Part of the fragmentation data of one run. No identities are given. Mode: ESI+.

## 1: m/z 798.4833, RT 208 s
+++ (50-100%) at m/z 103.108, 133.085, 176.093, 273.032, 353.128, 367.265, 380.209, 431.419, 534.124, 539.656, 567.820, 569.349, 572.717, 594.754, 611.107, 615.763, 617.168, 657.837, 666.018, 694.492, 766.256.
++ (10-50%) at m/z 340.084, 352.085, 417.151, 429.112, 510.206, 513.042, 566.088, 602.015, 612.815, 614.746, 666.935, 759.256, 781.490, 783.505, 789.988.

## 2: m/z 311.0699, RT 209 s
+++ (50-100%) at m/z 156.012, 156.075.
++ (10-50%) at m/z 92.048, 99.042, 108.033, 137.092, 141.120, 154.060, 157.083, 173.059, 173.121, 181.082, 189.127, 190.125, 195.018, 212.865, 214.918, 218.018, 219.015, 220.018, 223.139, 225.097, 230.077, 245.101, 275.198, 289.913, 291.159, 293.183, 294.180, 309.149.
+ (0-10%) at m/z 221.124, 292.062, 309.125.

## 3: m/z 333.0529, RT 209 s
+++ (50-100%) at m/z 107.048, 149.060, 169.086, 184.068, 217.892, 243.145, 261.831, 264.866, 272.045, 276.911, 285.089, 287.116, 299.898, 306.376, 331.209.
++ (10-50%) at m/z 126.046, 167.072, 202.110, 231.043, 272.217, 275.164, 294.913, 295.212, 297.914, 303.117, 306.216, 312.932, 331.140.

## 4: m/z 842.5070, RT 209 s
+++ (50-100%) at m/z 89.058, 133.085, 134.091, 825.512.
++ (10-50%) at m/z 87.040, 103.081, 104.087, 147.101, 161.113, 167.067, 177.111, 207.060, 221.112, 221.139, 235.145, 281.043, 327.201, 331.111, 343.984, 371.151, 391.103, 411.088, 411.487, 437.124, 453.355, 466.155, 471.574, 476.221, 511.300, 660.457, 706.494, 708.045, 719.015, 745.160, 778.725, 840.433.

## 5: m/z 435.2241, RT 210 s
+++ (50-100%) at m/z 103.073, 133.086, 424.248, 432.229, 432.731, 433.222.
++ (10-50%) at m/z 107.067, 134.098, 147.103, 151.083, 175.097, 176.082, 177.109, 189.103, 221.137, 232.126, 254.152, 261.152, 278.052, 283.168, 297.187, 332.874, 400.232, 410.712, 414.749, 424.749, 425.255, 433.256, 433.482.

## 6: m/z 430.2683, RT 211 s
+++ (50-100%) at m/z 177.051, 177.113, 178.116, 188.100, 226.173, 233.079, 275.083, 326.138, 352.356, 364.981, 387.943, 422.875.
++ (10-50%) at m/z 95.046, 104.081, 133.081, 152.102, 216.099, 266.166, 276.191, 283.174, 296.862, 316.832, 317.125, 319.083, 327.211, 350.398, 352.954, 353.875, 366.262, 368.910, 371.136, 382.821, 387.202, 390.890, 400.866, 411.985.

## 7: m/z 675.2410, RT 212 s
+++ (50-100%) at m/z 151.038, 313.092.
++ (10-50%) at m/z 137.059, 152.041, 163.076, 169.047, 181.048, 295.077, 314.101.
+ (0-10%) at m/z 125.057, 133.057, 170.056, 175.076, 187.063, 202.121, 203.105, 207.099, 233.077, 242.066, 249.178, 288.092, 295.131, 315.103, 328.162, 363.179, 366.106, 366.804, 370.174, 421.852, 479.076, 479.946, 555.257, 559.381, 606.306, 620.784, 635.885.

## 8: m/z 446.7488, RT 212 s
+++ (50-100%) at m/z 103.074, 133.086.
++ (10-50%) at m/z 89.059, 147.101, 177.110, 239.145, 327.206.
+ (0-10%) at m/z 107.071, 133.117, 134.089, 151.082, 165.105, 188.097, 191.131, 195.120, 199.092, 217.122, 218.109, 221.137, 232.127, 253.166, 261.153, 265.158, 275.147, 283.174, 297.188, 366.109, 446.749.

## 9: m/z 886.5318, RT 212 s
+++ (50-100%) at m/z 103.075, 133.067, 133.087, 134.092, 147.098, 175.099, 175.117, 185.095, 211.149, 289.058, 291.177, 415.143, 500.611, 513.186, 525.284, 566.870, 588.308, 614.661, 669.299, 698.252, 702.233, 716.177, 739.739, 827.145, 842.188, 878.011.
++ (10-50%) at m/z 158.101, 177.093, 431.108, 441.263, 497.120, 572.835, 670.118, 712.072, 716.669, 775.774.

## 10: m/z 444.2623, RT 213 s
+++ (50-100%) at m/z 103.075, 133.088, 147.100, 177.110.
++ (10-50%) at m/z 87.042, 89.060, 101.056, 104.077, 124.077, 144.073, 148.126, 151.084, 160.086, 167.089, 173.094, 179.111, 195.098, 199.127, 202.098, 217.130, 221.141, 275.129, 277.104, 283.171, 288.896, 307.118, 308.109, 309.188, 332.234, 350.367, 350.406, 350.864, 397.328, 398.863, 411.845, 429.352.

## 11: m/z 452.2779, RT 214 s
+++ (50-100%) at m/z 89.059.
++ (10-50%) at m/z 103.070, 107.045, 107.068, 117.087, 133.084, 147.103, 203.122, 224.912, 232.133, 235.113, 242.016, 243.166, 265.168, 266.848, 277.220, 279.162, 291.148, 297.101, 300.937, 325.064, 335.019, 336.915, 354.148, 355.888, 356.001, 370.671, 377.000, 381.841, 391.253, 398.241, 401.460, 432.877, 434.876, 446.262, 450.244.

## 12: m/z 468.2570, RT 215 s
+++ (50-100%) at m/z 103.074, 133.085.
++ (10-50%) at m/z 89.059, 117.089, 147.102, 173.095, 177.112, 221.135.
+ (0-10%) at m/z 87.051, 124.083, 125.083, 140.093, 151.084, 166.092, 168.108, 171.114, 175.086, 176.101, 228.150, 232.126, 253.168, 261.126, 295.863, 298.172, 307.172, 327.205, 368.904, 371.241, 411.266, 436.119, 466.251.

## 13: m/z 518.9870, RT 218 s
+++ (50-100%) at m/z 498.494, 498.988, 507.496.
++ (10-50%) at m/z 121.099, 133.082, 166.064, 169.967, 177.107, 187.122, 229.971, 232.128, 242.104, 266.919, 287.807, 287.970, 289.014, 291.039, 297.107, 305.068, 332.864, 390.888, 401.160, 413.937, 416.074, 431.489, 443.988, 451.486, 454.911, 461.278, 469.519, 475.996, 495.248, 499.461, 501.009, 507.989, 508.227.

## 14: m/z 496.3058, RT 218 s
+++ (50-100%) at m/z 102.073, 103.070, 130.086, 133.084, 177.114, 221.138, 370.078, 377.255, 380.152.
++ (10-50%) at m/z 127.077, 209.139, 231.114, 232.068, 233.064, 239.168, 251.077, 257.118, 275.145, 276.153, 286.890, 302.697, 347.121, 354.217, 363.202, 397.870, 398.913, 399.103, 411.259, 428.956, 435.152, 463.250, 464.324, 465.165, 468.155, 476.284, 494.240.

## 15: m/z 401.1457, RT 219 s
+++ (50-100%) at m/z 383.147.
++ (10-50%) at m/z 167.074, 217.116, 221.061, 247.073, 315.080, 330.108, 331.114, 351.136, 368.126, 384.155.
+ (0-10%) at m/z 137.056, 146.909, 183.093, 199.104, 202.061, 216.966, 217.088, 218.080, 226.071, 234.108, 247.098, 259.076, 264.077, 267.119, 295.054, 295.098, 297.168, 315.048, 316.086, 319.105, 325.112, 337.128, 341.146, 369.128, 371.151.

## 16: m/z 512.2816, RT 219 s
+++ (50-100%) at m/z 103.075, 133.086.
++ (10-50%) at m/z 87.041, 89.058, 117.088, 131.069, 134.087, 147.099, 150.065, 177.112, 195.113, 283.172, 293.359, 297.186, 323.201, 327.192, 371.249, 451.512, 476.152, 494.507, 498.502, 498.987.
+ (0-10%) at m/z 143.104, 203.078, 259.162, 284.195, 337.047, 442.487, 500.504.

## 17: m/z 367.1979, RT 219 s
+++ (50-100%) at m/z 99.042, 139.022, 151.077, 183.004, 200.041, 210.018, 224.946, 232.108, 235.093, 240.093, 267.172, 279.171, 291.145, 335.178, 346.920, 347.218, 365.146, 365.225, 365.286.
++ (10-50%) at m/z 183.791, 202.172, 231.061, 235.149, 293.177, 335.838, 365.179.

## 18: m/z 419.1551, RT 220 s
+++ (50-100%) at m/z 330.106, 383.147.
++ (10-50%) at m/z 133.001, 167.069, 189.092, 194.115, 205.089, 223.099, 247.095, 257.076, 261.052, 268.112, 271.098, 276.075, 282.108, 283.089, 293.182, 294.864, 300.062, 302.144, 305.124, 315.084, 327.199, 331.122, 353.100, 354.994, 361.126, 369.128, 370.128, 380.132, 383.175, 384.157, 386.852, 401.163, 401.202, 401.902.

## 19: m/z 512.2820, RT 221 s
+++ (50-100%) at m/z 103.078, 177.109, 498.503, 507.498.
++ (10-50%) at m/z 117.092, 157.087, 195.109, 207.065, 237.114, 239.105, 254.981, 266.089, 268.921, 277.095, 284.351, 337.186, 379.874, 395.071, 410.819, 417.055, 425.845, 435.312, 454.933, 455.318, 458.095, 458.807, 460.498, 462.828, 467.239, 469.137, 473.347, 491.134, 494.313, 502.382, 507.996, 510.267.

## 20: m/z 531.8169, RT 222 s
+++ (50-100%) at m/z 133.086, 147.101, 177.111, 217.125, 507.493.
++ (10-50%) at m/z 89.057, 90.062, 103.073, 142.071, 148.105, 189.131, 219.125, 232.137, 239.141, 262.923, 272.097, 276.154, 299.094, 309.150, 311.817, 320.102, 323.852, 358.896, 367.235, 372.243, 380.060, 398.235, 406.432, 417.240, 441.133, 448.428, 458.828, 508.005, 508.464, 529.261, 530.292.

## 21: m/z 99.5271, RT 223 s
+++ (50-100%) at m/z 99.530.
++ (10-50%) at m/z 88.020, 88.521, 90.521, 91.027.

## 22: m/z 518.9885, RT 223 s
+++ (50-100%) at m/z 507.498.
++ (10-50%) at m/z 103.035, 181.089, 182.051, 185.078, 221.085, 240.195, 268.086, 317.951, 320.909, 321.106, 331.980, 348.980, 354.140, 409.108, 456.828, 459.666, 468.107, 473.315, 480.970, 498.496, 498.995, 503.008, 508.508, 516.159, 517.160.
+ (0-10%) at m/z 232.966, 241.046, 246.920, 336.026, 361.008, 377.887, 381.059, 430.839, 432.131, 503.265.

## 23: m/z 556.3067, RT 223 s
+++ (50-100%) at m/z 103.074, 133.087, 147.100, 177.107.
++ (10-50%) at m/z 89.058, 104.075, 117.107, 157.085, 161.064, 166.089, 175.097, 177.136, 199.136, 217.122, 221.134, 223.109, 226.128, 238.162, 261.159, 283.171, 297.197, 309.185, 320.089, 353.207, 354.221, 361.073, 378.831, 380.857, 417.944, 442.501, 456.886, 458.912, 466.861, 515.159, 517.494, 553.327.

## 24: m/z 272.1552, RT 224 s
+++ (50-100%) at m/z 167.086.
++ (10-50%) at m/z 88.075, 168.088.
+ (0-10%) at m/z 165.069, 166.074, 183.080, 234.952, 235.082.

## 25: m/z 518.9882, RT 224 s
+++ (50-100%) at m/z 507.505.
++ (10-50%) at m/z 125.097, 133.094, 145.082, 173.060, 182.052, 208.076, 209.034, 218.096, 240.974, 262.108, 270.076, 297.105, 324.165, 335.185, 349.963, 353.026, 367.441, 371.150, 371.861, 377.991, 395.481, 396.250, 401.239, 424.121, 443.216, 445.240, 452.881, 463.770, 481.008, 484.157, 488.008, 498.501, 499.252, 503.140, 509.997.

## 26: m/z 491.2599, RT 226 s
+++ (50-100%) at m/z 89.057, 133.083, 177.112, 215.130.
++ (10-50%) at m/z 107.073, 117.092, 132.076, 153.089, 155.101, 168.107, 175.092, 184.071, 199.139, 217.079, 243.164, 261.084, 263.145, 283.177, 287.172, 289.057, 327.194, 341.002, 363.971, 379.834, 394.856, 415.750, 417.079, 437.123, 468.818, 475.026, 475.256, 479.234, 485.287, 488.778, 489.317, 491.253.

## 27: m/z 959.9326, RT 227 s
+++ (50-100%) at m/z 957.993.
++ (10-50%) at m/z 182.110, 191.070, 209.077, 210.057, 252.968, 262.095, 315.189, 333.132, 337.119, 338.047, 339.122, 386.142, 409.131, 433.158, 502.683, 503.841, 544.723, 545.185, 579.005, 593.204, 593.348, 652.336, 659.660, 683.474, 749.966, 772.618, 777.772, 797.243, 803.327, 838.146, 857.069, 857.513, 922.214, 925.791, 949.967.

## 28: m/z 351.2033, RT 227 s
+++ (50-100%) at m/z 151.095, 178.998, 181.051, 211.133, 212.071, 247.133, 249.146, 252.861, 293.133, 298.084, 334.908, 349.196.
++ (10-50%) at m/z 161.088, 168.072, 175.141, 180.002, 204.252, 211.039, 246.031, 251.127, 253.188, 300.003, 301.907, 319.104, 331.186, 333.211, 335.112, 335.160, 349.245.

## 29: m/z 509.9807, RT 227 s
+++ (50-100%) at m/z 133.084, 498.490, 507.494.
++ (10-50%) at m/z 89.061, 107.086, 134.090, 176.100, 189.046, 215.133, 221.138, 235.790, 254.142, 255.154, 263.161, 273.077, 280.066, 283.170, 327.172, 375.201, 389.936, 418.513, 435.232, 491.782, 499.013, 502.283, 508.001.

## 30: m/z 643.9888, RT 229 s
+++ (50-100%) at m/z 105.070, 170.939, 195.068, 204.069, 213.043, 235.086, 328.038, 340.971, 373.056, 388.112, 393.661, 401.139, 416.134, 417.224, 433.127, 448.154, 463.095, 480.287, 512.261, 522.807, 534.321, 537.174, 558.587, 562.790, 569.852, 581.763, 591.551, 602.769, 615.376, 620.729, 626.939, 628.229, 641.266, 641.397.
++ (10-50%) at m/z 408.877, 619.318.

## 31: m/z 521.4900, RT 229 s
+++ (50-100%) at m/z 133.084, 177.113.
++ (10-50%) at m/z 89.058, 131.071, 152.060, 181.053, 207.058, 229.925, 233.006, 245.036, 276.145, 277.806, 307.157, 308.168, 325.819, 331.779, 370.073, 387.129, 406.003, 410.823, 426.134, 441.989, 443.398, 446.842, 447.741, 479.247, 480.498, 481.115, 489.838, 498.494, 503.783, 505.995, 507.493, 511.017, 519.296.

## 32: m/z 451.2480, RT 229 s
+++ (50-100%) at m/z 449.251.
++ (10-50%) at m/z 171.117, 186.010, 192.112, 237.110, 250.114, 252.119, 254.091, 285.180, 297.025, 310.922, 353.912, 358.847, 362.927, 389.839, 392.228, 393.124, 395.207, 401.229, 405.986, 406.102, 409.072, 418.281, 426.263, 431.245.
+ (0-10%) at m/z 138.136, 249.985, 265.027, 321.085, 327.127, 345.198, 427.890, 434.275.

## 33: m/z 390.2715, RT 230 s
+++ (50-100%) at m/z 271.187.
++ (10-50%) at m/z 88.039, 165.050, 165.088, 167.028, 218.946, 233.064, 238.187, 238.876, 244.030, 249.112, 250.156, 251.086, 259.115, 272.196, 332.872, 336.102, 341.213, 346.107, 383.196.
+ (0-10%) at m/z 131.086, 133.027, 161.136, 263.089, 267.916, 271.248, 284.876, 289.139, 293.898, 310.911, 316.849, 330.842, 355.903, 357.231, 370.889, 374.411.

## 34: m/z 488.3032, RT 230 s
+++ (50-100%) at m/z 199.132, 215.129.
++ (10-50%) at m/z 91.050, 130.076, 164.039, 173.117, 199.174, 199.190, 200.132, 216.142, 230.145, 233.067, 235.095, 235.158, 277.144, 282.182, 314.838, 324.151, 325.845, 331.111, 335.086, 347.156, 370.136, 370.234, 380.054, 381.247, 412.935, 424.845, 425.950, 428.189, 443.226, 446.848, 473.280, 473.323, 485.314, 485.801.

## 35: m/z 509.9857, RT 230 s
+++ (50-100%) at m/z 221.138, 498.494, 505.817.
++ (10-50%) at m/z 87.045, 90.061, 133.085, 134.088, 167.074, 199.124, 215.129, 223.070, 224.111, 227.923, 229.920, 257.105, 275.849, 295.096, 301.138, 308.906, 317.944, 320.919, 321.930, 339.934, 353.191, 360.203, 367.382, 377.168, 391.209, 436.853, 451.257, 496.775, 507.256, 507.293, 507.491, 508.159, 508.193.

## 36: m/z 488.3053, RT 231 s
+++ (50-100%) at m/z 215.125.
++ (10-50%) at m/z 199.131, 447.148, 447.943.
+ (0-10%) at m/z 174.026, 179.025, 181.080, 189.075, 199.193, 233.071, 248.090, 259.022, 259.050, 274.208, 278.104, 290.885, 292.065, 315.107, 331.137, 331.218, 332.869, 378.140, 379.257, 382.274, 392.107, 392.145, 397.107, 399.084, 418.893, 455.816, 461.655, 462.137, 466.886, 475.697, 485.295, 485.710.

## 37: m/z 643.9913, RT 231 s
+++ (50-100%) at m/z 109.064, 206.089, 212.886, 229.155, 251.097, 288.052, 309.112, 312.079, 319.205, 325.227, 346.197, 360.073, 371.081, 378.999, 387.143, 409.110, 421.007, 421.825, 435.141, 437.217, 447.141, 476.319, 479.216, 489.116, 534.217, 559.870, 590.188, 598.136, 611.208.
++ (10-50%) at m/z 177.112, 315.163, 375.151, 387.035, 504.466, 530.311, 605.179.

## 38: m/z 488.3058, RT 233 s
+++ (50-100%) at m/z 199.133.
++ (10-50%) at m/z 107.083, 145.095, 169.098, 200.132, 215.131, 228.121, 249.152, 282.179, 309.075, 320.907, 324.218, 328.107, 337.167, 360.366, 362.099, 362.193, 405.153, 408.057, 416.494, 420.834, 433.257, 437.418, 450.844, 454.134, 454.445, 457.792, 458.218, 468.784, 478.801, 481.259.
+ (0-10%) at m/z 260.091, 415.098, 427.225, 446.772, 471.323.

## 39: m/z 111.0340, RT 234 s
+++ (50-100%) at m/z 77.995, 88.021, 90.005, 97.035, 99.013.
++ (10-50%) at m/z 79.014, 100.032.

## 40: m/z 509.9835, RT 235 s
+++ (50-100%) at m/z 498.500, 507.508.
++ (10-50%) at m/z 162.065, 181.049, 199.129, 202.102, 222.137, 233.080, 277.095, 283.176, 309.971, 316.130, 335.147, 337.169, 339.942, 345.189, 362.833, 401.777, 420.261, 421.826, 433.947, 444.009, 446.985, 450.249, 461.166, 464.149, 484.829, 487.019, 492.652, 499.496, 500.986, 501.906, 507.301, 507.684, 508.001, 508.177.

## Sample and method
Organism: Homo sapiens
MS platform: maXis
Material: facial skin swab
Method: C18 reverse phase, ESI positive, maXis
Clinical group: healthy
Extract: ethanol-water 1:1
Study: Shiseido skin samples
